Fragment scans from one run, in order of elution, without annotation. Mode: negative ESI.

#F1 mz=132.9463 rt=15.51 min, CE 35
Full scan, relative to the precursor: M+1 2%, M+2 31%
1. 59.0135=999
2. 84.4952=163
3. 62.7368=141
4. 62.8610=140
5. 67.2511=139
6. 83.6873=139
7. 93.6646=136
8. 101.6549=136
9. 105.4158=132
10. 65.9174=129
11. 52.7599=128
12. 66.5300=119

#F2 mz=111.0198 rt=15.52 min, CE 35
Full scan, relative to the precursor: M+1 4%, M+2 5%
1. 111.0196=999
2. 73.0532=512
3. 50.9366=456
4. 66.0549=453
5. 58.9617=411

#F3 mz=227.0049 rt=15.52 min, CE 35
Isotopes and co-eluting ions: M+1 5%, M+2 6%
1. 59.0135=999
2. 166.9829=197
3. 148.9725=125
4. 209.8966=47

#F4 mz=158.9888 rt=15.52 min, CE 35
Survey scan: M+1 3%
1. 59.0135=999
2. 61.0176=43
3. 60.0167=40

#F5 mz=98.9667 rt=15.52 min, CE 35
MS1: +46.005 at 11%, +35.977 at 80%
1. 60.9926=999
2. 52.4709=287
3. 69.4897=281
4. 63.5212=245
5. 57.9613=235
6. 57.6899=231
7. 54.2350=231
8. 85.7650=222

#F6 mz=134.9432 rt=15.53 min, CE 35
1. 59.0134=999
2. 54.7542=522
3. 66.1953=490
4. 112.1799=459
5. 52.5538=430
6. 71.3317=403
7. 73.6357=402
8. 52.4662=401
9. 56.0414=392
10. 124.4299=389
11. 51.2763=339

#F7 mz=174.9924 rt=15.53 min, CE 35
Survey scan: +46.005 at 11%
1. 59.0135=999
2. 57.9913=170
3. 170.1024=160
4. 111.9084=145

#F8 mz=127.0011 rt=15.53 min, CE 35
1. 59.0133=999
2. 85.3068=255
3. 60.1555=248
4. 82.4137=238
5. 74.0639=228
6. 123.5717=227
7. 110.7291=224

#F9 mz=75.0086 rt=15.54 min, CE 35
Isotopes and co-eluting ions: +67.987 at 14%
1. 50.2181=999
2. 65.6977=884
3. 51.1660=856
4. 66.0363=850
5. 72.7156=727
6. 50.4903=685

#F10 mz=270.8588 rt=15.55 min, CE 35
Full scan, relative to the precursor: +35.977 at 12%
1. 254.7511=999
2. 178.8235=807
3. 59.0134=807
4. 173.1151=803
5. 104.0830=793
6. 151.0024=755
7. 180.1008=742
8. 145.9510=714

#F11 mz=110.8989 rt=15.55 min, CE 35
1. 93.1787=999
2. 53.1802=978
3. 93.5547=968
4. 77.4693=925
5. 77.7599=900
6. 58.3028=899

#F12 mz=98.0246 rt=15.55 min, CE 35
1. 60.9591=999
2. 51.4104=969
3. 81.1249=957
4. 60.4480=935
5. 60.7954=918
6. 93.2195=911
7. 61.7772=868
8. 54.7507=833

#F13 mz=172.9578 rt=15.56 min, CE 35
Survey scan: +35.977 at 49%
1. 154.9469=999
2. 138.1175=452
3. 166.1795=443
4. 155.9921=417

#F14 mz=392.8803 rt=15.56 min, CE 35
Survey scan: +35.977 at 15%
1. 59.0135=999
2. 156.9903=222
3. 113.8860=194
4. 186.1727=192
5. 55.0107=169

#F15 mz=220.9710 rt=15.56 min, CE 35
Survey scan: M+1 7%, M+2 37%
1. 59.0134=999
2. 150.0019=687
3. 149.9894=686
4. 115.8855=544
5. 189.9526=541
6. 207.0302=505
7. 150.0081=486
8. 205.8056=435
9. 161.2054=419

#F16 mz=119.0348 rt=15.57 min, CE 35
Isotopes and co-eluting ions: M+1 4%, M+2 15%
1. 59.0135=999

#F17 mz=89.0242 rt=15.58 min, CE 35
1. 89.0240=999
2. 69.1032=402
3. 60.9565=371
4. 71.9078=364

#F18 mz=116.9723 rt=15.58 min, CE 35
1. 59.0134=999
2. 110.7803=416
3. 73.5125=318
4. 75.0084=312
5. 77.5434=304
6. 73.5835=302
7. 83.2603=290
8. 55.5288=273

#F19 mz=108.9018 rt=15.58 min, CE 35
1. 71.2883=999
2. 100.2298=928
3. 104.6199=909
4. 80.3434=903
5. 99.4177=897
6. 68.3729=862
7. 54.3932=859
8. 94.7394=817
9. 61.0467=816
10. 58.5044=792
11. 82.4759=773
12. 68.7663=738

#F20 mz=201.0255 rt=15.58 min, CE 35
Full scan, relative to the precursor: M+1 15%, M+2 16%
1. 59.0135=999
2. 94.2494=167
3. 167.5895=148
4. 159.5004=142
5. 103.3086=141
6. 91.5957=136
7. 163.8878=123
8. 102.5146=123
9. 69.2258=118
10. 66.3620=115
11. 66.2976=113
12. 72.7383=109

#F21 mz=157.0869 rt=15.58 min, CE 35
1. 59.0135=999

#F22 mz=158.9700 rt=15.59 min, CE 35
1. 59.0135=999
2. 61.0175=39
3. 60.0168=34

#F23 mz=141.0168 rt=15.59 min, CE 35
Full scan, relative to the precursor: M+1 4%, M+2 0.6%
1. 59.0135=999

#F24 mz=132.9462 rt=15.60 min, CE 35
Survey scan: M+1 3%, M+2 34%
1. 59.0135=999
2. 71.0134=181
3. 53.9776=159
4. 100.8670=140

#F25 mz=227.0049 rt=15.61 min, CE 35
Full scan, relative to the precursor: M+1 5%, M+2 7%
1. 59.0135=999
2. 166.9832=235
3. 148.9726=110
4. 170.9940=52

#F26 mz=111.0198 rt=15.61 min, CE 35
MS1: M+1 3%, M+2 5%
1. 111.0191=999
2. 101.0642=451
3. 95.0104=438
4. 52.0831=434

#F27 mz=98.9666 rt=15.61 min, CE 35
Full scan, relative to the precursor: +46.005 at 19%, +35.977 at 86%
1. 60.9926=999
2. 66.0986=427
3. 59.0134=364
4. 69.5136=360
5. 82.4642=324
6. 94.8248=318
7. 60.3723=316
8. 87.4094=312
9. 52.3499=298
10. 53.5193=290
11. 55.7968=290
12. 52.3180=282
13. 64.7755=279

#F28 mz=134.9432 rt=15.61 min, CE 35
1. 59.0133=999
2. 99.9254=424
3. 89.9046=391

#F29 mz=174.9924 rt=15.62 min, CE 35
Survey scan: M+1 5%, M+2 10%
1. 59.0135=999
2. 83.7085=141
3. 96.4123=135
4. 140.6626=132
5. 91.1918=129
6. 72.5947=127
7. 126.8880=127
8. 55.7013=125
9. 124.5953=121

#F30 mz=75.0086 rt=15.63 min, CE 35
1. 75.0082=999
2. 51.0502=536
3. 57.4044=532
4. 69.1569=493
5. 60.3076=468

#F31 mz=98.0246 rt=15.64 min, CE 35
1. 74.8847=999
2. 55.6032=906
3. 92.6225=903
4. 67.8785=888
5. 96.1411=866
6. 96.1866=819
7. 52.5344=799
8. 80.9885=791
9. 62.6731=784

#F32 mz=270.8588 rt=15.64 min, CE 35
1. 59.0134=999
2. 188.8743=517
3. 192.9523=496
4. 54.0729=468
5. 92.9077=432

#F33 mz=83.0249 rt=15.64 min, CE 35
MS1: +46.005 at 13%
1. 83.0246=999
2. 68.7240=557
3. 51.4796=541
4. 53.2979=522

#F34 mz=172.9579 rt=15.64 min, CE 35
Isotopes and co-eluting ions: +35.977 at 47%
1. 154.9470=999
2. 64.5354=451
3. 53.5655=439
4. 96.6966=431
5. 107.6070=360
6. 131.9732=350
7. 120.4864=349

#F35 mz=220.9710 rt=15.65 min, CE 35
1. 59.0134=999
2. 80.0271=440
3. 97.0077=381
4. 89.9434=375
5. 89.0993=371
6. 64.0682=350

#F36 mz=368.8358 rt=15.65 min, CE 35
1. 132.9455=999
2. 59.0133=611
3. 340.0403=593
4. 88.8641=568
5. 251.1614=535
6. 276.9659=529
7. 277.9512=519
8. 165.8202=509
9. 140.9135=498
10. 155.1738=490
11. 92.0310=472

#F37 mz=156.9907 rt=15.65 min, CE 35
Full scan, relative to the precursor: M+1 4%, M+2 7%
1. 59.0135=999

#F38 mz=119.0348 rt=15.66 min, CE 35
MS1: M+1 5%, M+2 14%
1. 59.0135=999

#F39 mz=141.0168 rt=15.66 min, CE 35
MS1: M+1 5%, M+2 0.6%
1. 59.0135=999

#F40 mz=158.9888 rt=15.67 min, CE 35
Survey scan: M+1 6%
1. 59.0135=999
2. 61.0176=55
3. 60.0168=28

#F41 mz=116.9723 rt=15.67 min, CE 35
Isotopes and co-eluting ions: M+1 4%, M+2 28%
1. 59.0134=999
2. 73.0290=372
3. 56.3995=324
4. 55.5542=300
5. 59.3243=261
6. 88.6222=260
7. 83.4721=253
8. 63.3528=245
9. 57.8146=235
10. 67.3907=219

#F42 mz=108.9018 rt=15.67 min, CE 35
1. 50.2745=999
2. 84.0071=957
3. 62.2300=850
4. 98.8808=842
5. 60.6831=822
6. 83.9668=820

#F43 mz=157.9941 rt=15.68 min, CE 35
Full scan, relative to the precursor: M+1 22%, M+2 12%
1. 59.0135=999
2. 60.0168=277
3. 93.0664=20

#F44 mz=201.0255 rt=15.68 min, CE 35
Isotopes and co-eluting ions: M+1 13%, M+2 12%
1. 59.0135=999
2. 80.0475=157
3. 117.9175=127
4. 65.8852=122

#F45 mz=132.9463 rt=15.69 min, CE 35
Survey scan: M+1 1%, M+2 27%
1. 59.0135=999
2. 68.5774=188
3. 71.0134=186
4. 122.2411=181
5. 62.5789=171
6. 66.2123=159
7. 88.5838=153
8. 63.4235=151
9. 57.0775=151
10. 59.4467=151
11. 62.5882=150

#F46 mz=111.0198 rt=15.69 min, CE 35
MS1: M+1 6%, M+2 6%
1. 111.0195=999
2. 65.8932=377
3. 63.0336=369
4. 100.9519=364

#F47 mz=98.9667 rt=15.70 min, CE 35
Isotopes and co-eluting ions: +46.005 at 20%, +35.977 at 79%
1. 60.9926=999
2. 59.0134=590
3. 51.9608=231
4. 80.0110=213

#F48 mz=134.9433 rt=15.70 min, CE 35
1. 59.0134=999
2. 54.9423=433
3. 114.6735=367
4. 109.6030=355
5. 127.5994=355
6. 89.1657=342
7. 112.3655=342
8. 70.7238=341

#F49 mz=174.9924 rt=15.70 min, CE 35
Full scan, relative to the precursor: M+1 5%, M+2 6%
1. 59.0135=999
2. 95.9626=192
3. 117.9265=191
4. 93.9625=186
5. 69.0817=163

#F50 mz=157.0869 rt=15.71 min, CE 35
1. 59.0135=999

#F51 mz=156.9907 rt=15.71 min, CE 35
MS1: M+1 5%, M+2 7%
1. 59.0135=999

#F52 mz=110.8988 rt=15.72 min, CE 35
1. 69.3417=999
2. 98.3176=999
3. 101.8350=974
4. 79.6777=903
5. 94.3249=873
6. 58.6281=827
7. 54.4483=817
8. 83.9082=754

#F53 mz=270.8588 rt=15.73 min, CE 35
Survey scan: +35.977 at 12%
1. 59.0135=999
2. 209.9711=906
3. 143.1677=797
4. 65.9256=766
5. 190.9900=759
6. 180.2149=735
7. 103.9939=707

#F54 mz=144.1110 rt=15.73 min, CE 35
1. 61.9879=999
2. 141.0837=468
3. 127.0943=450
4. 142.1000=443
5. 104.0155=441
6. 95.0358=347

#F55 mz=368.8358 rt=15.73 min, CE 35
1. 59.0134=999
2. 132.9460=792
3. 335.9825=746
4. 226.8156=734
5. 52.0466=657
6. 291.3250=612

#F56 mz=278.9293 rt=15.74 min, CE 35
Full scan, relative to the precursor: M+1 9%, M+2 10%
1. 59.0134=999
2. 141.0166=231
3. 56.9278=208
4. 146.8225=201
5. 265.8467=200
6. 61.9690=193

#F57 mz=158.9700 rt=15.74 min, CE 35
1. 59.0135=999
2. 61.0176=50
3. 60.0167=37
4. 60.9928=25

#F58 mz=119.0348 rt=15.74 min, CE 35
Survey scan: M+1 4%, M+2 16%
1. 59.0135=999

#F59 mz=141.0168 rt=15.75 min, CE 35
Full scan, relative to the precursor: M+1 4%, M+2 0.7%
1. 59.0135=999

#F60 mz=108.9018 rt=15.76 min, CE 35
1. 54.2365=999
2. 78.6883=985
3. 82.3856=852
4. 75.3861=819
5. 73.7730=810
6. 53.2145=804

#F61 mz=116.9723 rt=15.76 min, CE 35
1. 59.0134=999
2. 99.9253=527
3. 88.8628=343
4. 73.0291=335
5. 68.9965=324

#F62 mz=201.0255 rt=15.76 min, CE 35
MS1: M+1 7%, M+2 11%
1. 59.0135=999
2. 102.9786=142
3. 161.9017=130
4. 86.0488=128

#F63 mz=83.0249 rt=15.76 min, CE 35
1. 83.0248=999
2. 60.4505=778
3. 51.9767=733
4. 58.5684=722
5. 60.4983=694

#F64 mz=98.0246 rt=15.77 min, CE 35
1. 64.2005=999
2. 98.0244=986
3. 51.1638=967
4. 75.3314=904
5. 94.0913=897
6. 73.8167=885
7. 60.4125=867
8. 72.5257=859
9. 81.7170=858
10. 76.1531=840
11. 89.9298=806
12. 77.7727=804
13. 54.1746=793
14. 71.6502=772

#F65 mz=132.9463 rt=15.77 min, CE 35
1. 59.0135=999
2. 87.7076=181
3. 68.3070=180
4. 57.6295=179
5. 81.8083=178

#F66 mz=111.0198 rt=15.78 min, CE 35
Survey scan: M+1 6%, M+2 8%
1. 111.0195=999
2. 56.5832=481
3. 55.5169=370

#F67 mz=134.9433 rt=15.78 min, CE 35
1. 59.0133=999
2. 99.9252=763
3. 73.9215=612
4. 66.0331=609
5. 104.9928=572
6. 100.8824=529

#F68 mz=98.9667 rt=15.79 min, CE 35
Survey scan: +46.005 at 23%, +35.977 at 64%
1. 60.9926=999
2. 59.0134=747
3. 61.2231=445
4. 65.6407=437
5. 89.1571=396
6. 83.9337=392
7. 73.2221=390
8. 86.1350=390

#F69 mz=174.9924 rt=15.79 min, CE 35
1. 59.0135=999
2. 164.5560=161
3. 151.2975=155
4. 105.8337=151
5. 153.2748=151
6. 149.7090=148
7. 145.7188=148
8. 173.0040=142
9. 90.2892=139
10. 80.2334=136
11. 67.0803=131
12. 72.2506=118

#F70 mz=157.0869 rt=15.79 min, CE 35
1. 59.0135=999

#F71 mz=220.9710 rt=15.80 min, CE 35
1. 59.0133=999
2. 176.8045=446
3. 61.3402=429
4. 76.4112=397
5. 62.6968=389
6. 135.6817=381
7. 103.6586=372
8. 99.3032=342

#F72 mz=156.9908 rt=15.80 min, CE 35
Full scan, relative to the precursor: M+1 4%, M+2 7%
1. 59.0135=999

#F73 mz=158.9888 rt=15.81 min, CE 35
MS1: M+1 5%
1. 59.0135=999
2. 61.0176=59
3. 60.0167=35

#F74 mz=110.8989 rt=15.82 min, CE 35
1. 51.5176=999
2. 73.5082=964
3. 50.1142=961
4. 94.0245=892
5. 52.7193=885
6. 50.0227=879
7. 105.5397=878
8. 96.6007=877
9. 92.6161=861
10. 60.1408=860
11. 83.2741=841

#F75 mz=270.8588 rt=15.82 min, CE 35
1. 57.9077=999
2. 147.0694=856
3. 174.0039=839
4. 246.8440=813

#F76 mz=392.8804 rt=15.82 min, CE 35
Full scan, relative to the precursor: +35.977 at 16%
1. 59.0135=999
2. 123.9809=181
3. 156.9902=180
4. 231.9054=179
5. 104.0871=178
6. 125.0514=174
7. 307.0753=173
8. 84.0941=172
9. 75.1082=162

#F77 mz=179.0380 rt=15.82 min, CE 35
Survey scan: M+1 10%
1. 59.0135=999
2. 147.2241=68
3. 67.3804=67
4. 78.9584=58
5. 59.3921=57
6. 98.0681=57
7. 94.3666=56
8. 145.5864=54

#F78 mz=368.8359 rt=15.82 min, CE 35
1. 132.9458=999
2. 186.2084=769
3. 89.1065=768
4. 244.2806=755
5. 271.8474=748
6. 222.8191=745
7. 203.1559=743
8. 149.1716=735
9. 80.1123=721
10. 99.0514=701

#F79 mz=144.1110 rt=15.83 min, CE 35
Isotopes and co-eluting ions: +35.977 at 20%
1. 61.9878=999
2. 138.7615=871
3. 99.1670=864
4. 122.1618=831
5. 107.7242=830
6. 104.0579=813
7. 142.3371=775
8. 69.2558=759
9. 88.5019=757
10. 94.2526=752
11. 67.2831=740
12. 97.5011=712
13. 106.4547=675

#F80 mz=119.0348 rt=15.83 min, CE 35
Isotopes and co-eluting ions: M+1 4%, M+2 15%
1. 59.0135=999

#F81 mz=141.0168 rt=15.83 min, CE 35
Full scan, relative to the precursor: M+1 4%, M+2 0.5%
1. 59.0135=999

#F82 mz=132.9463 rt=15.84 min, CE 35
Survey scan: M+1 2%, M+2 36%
1. 59.0135=999
2. 71.0133=201
3. 63.0873=155
4. 62.8977=152

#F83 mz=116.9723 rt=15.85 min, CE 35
1. 59.0134=999
2. 99.9250=425
3. 75.0083=378
4. 73.0287=337
5. 57.9847=289

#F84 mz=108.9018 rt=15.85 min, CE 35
1. 57.9600=999
2. 81.3263=941
3. 71.0075=899
4. 58.0961=879
5. 70.9155=872
6. 84.1761=832

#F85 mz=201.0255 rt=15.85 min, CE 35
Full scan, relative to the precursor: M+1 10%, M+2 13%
1. 59.0135=999
2. 173.5545=366
3. 93.5485=153
4. 69.9002=143
5. 114.9728=140
6. 121.4166=135
7. 106.4575=131

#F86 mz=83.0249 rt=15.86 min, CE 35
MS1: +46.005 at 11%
1. 83.0245=999
2. 63.9673=573
3. 71.0974=569
4. 72.8957=531

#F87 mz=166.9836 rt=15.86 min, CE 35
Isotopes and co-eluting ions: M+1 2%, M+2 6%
1. 166.9830=999
2. 148.9726=862
3. 138.9517=598
4. 120.9413=568
5. 68.9258=292
6. 51.9898=245
7. 50.9380=239
8. 86.0808=237
9. 52.8961=226

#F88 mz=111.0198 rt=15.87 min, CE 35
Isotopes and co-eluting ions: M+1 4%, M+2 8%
1. 111.0194=999
2. 58.9706=305
3. 68.8906=301
4. 91.1205=287

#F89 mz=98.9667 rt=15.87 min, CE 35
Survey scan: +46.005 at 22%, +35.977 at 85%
1. 60.9926=999
2. 69.3710=244
3. 89.5298=232
4. 55.6033=228
5. 50.2678=209
6. 61.3822=194

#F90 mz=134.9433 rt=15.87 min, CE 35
1. 59.0133=999
2. 69.6204=405
3. 97.7839=395
4. 58.3287=385
5. 107.1652=382
6. 81.1828=380
7. 93.8062=370
8. 117.2333=367
9. 58.3557=356
10. 121.7642=346
11. 61.5353=345
12. 61.4822=328

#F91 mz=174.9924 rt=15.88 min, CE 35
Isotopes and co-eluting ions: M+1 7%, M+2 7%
1. 59.0134=999
2. 161.8433=170
3. 60.9787=164
4. 95.9231=159

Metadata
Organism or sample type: Vibrio cholerae
Mass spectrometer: Thermo Fusion Orbitrap
Sample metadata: method: hilic neg; material: bacterial cells; strain: N16961 background; factor: mutanat; sample source: Bacterial origin
Project: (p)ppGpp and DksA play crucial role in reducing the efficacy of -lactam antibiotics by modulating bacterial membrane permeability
